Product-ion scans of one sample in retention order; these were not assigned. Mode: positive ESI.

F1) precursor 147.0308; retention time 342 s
64.9275 : 132,
97.0076 : 33,
102.9894 : 21,
105.9539 : 35,
119.0855 : 22,
122.0192 : 81,
123.0230 : 28,
123.9643 : 642,
124.0149 : 999,
142.0253 : 174,
147.0310 : 28

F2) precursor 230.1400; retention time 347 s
75.8724 : 27,
84.9598 : 138,
124.0872 : 55,
138.1492 : 32,
148.0874 : 57,
192.9104 : 109,
201.1745 : 30,
206.9288 : 41,
210.9215 : 47,
224.9396 : 110,
230.1402 : 999

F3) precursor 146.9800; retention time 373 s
64.9276 : 163,
97.0076 : 64,
105.9534 : 80,
119.0856 : 32,
122.0192 : 73,
123.0226 : 20,
123.9644 : 993,
124.0149 : 999,
142.0253 : 193

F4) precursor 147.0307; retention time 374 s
56.9653 : 23,
64.9275 : 182,
97.0073 : 35,
105.9538 : 34,
119.0855 : 42,
122.0193 : 74,
123.9644 : 978,
124.0149 : 999,
142.0258 : 169,
147.0305 : 31

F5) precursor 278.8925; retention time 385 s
54.9135 : 50,
80.9480 : 999,
90.9765 : 101

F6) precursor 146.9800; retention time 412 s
64.9276 : 165,
105.9537 : 80,
119.0852 : 22,
122.0190 : 33,
123.9644 : 999,
124.0149 : 471,
142.0251 : 107,
146.9803 : 28

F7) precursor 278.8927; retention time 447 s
64.9778 : 113,
74.9604 : 53,
80.9480 : 999,
90.9765 : 219,
272.2799 : 51

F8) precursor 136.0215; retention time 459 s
70.9420 : 26,
88.9529 : 23,
89.9622 : 23,
91.0544 : 54,
92.8836 : 22,
94.8999 : 40,
107.0491 : 28,
109.0762 : 37,
136.0217 : 999

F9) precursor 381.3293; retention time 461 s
54.9990 : 34,
67.0943 : 32,
80.9481 : 45,
81.0234 : 35,
112.8680 : 44,
129.0479 : 185,
145.0429 : 166,
193.8432 : 46,
363.3235 : 74,
381.3299 : 999

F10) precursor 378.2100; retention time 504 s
81.9570 : 44,
171.0945 : 55,
179.0515 : 60,
324.9970 : 62,
333.1512 : 98,
335.1659 : 420,
337.1815 : 999,
337.6644 : 49,
338.1841 : 78,
353.1791 : 71,
355.1915 : 557,
371.6927 : 59

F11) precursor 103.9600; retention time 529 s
58.0656 : 150,
62.9294 : 999

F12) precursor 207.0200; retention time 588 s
115.9641 : 999,
116.9720 : 25,
133.9747 : 518,
156.9905 : 54,
165.9915 : 75,
184.0015 : 189

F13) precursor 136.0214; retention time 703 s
64.9578 : 17,
94.0649 : 32,
109.0759 : 33,
136.0215 : 999

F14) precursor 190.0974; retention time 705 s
70.0559 : 20,
107.0605 : 157,
108.0557 : 89,
132.0556 : 22,
148.0869 : 366,
149.0719 : 60,
149.0822 : 100,
162.1026 : 29,
172.0866 : 227,
173.0821 : 31,
190.0955 : 999

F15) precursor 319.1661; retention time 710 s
64.9778 : 116,
90.9768 : 113,
110.8528 : 12,
213.1124 : 17,
219.1377 : 16,
258.8604 : 14,
319.1663 : 999

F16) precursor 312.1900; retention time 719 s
84.9599 : 450,
102.9702 : 104,
107.0604 : 27,
120.9806 : 27,
124.0872 : 60,
148.0869 : 36,
174.9002 : 149,
189.1136 : 90,
191.9135 : 30,
192.9110 : 547,
202.8951 : 24,
210.9212 : 387,
213.1142 : 60,
219.9099 : 25,
220.9057 : 276,
228.9335 : 25,
230.1405 : 137,
230.8903 : 81,
237.9184 : 75,
238.9162 : 232,
247.9035 : 138,
248.9005 : 999,
254.1405 : 109,
265.9136 : 221,
266.9110 : 917,
271.1656 : 35,
284.9234 : 33,
312.1922 : 62

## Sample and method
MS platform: Q Exactive
Method: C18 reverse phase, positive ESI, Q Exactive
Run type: standard
Title: ONR Primary Bile acids
Accession: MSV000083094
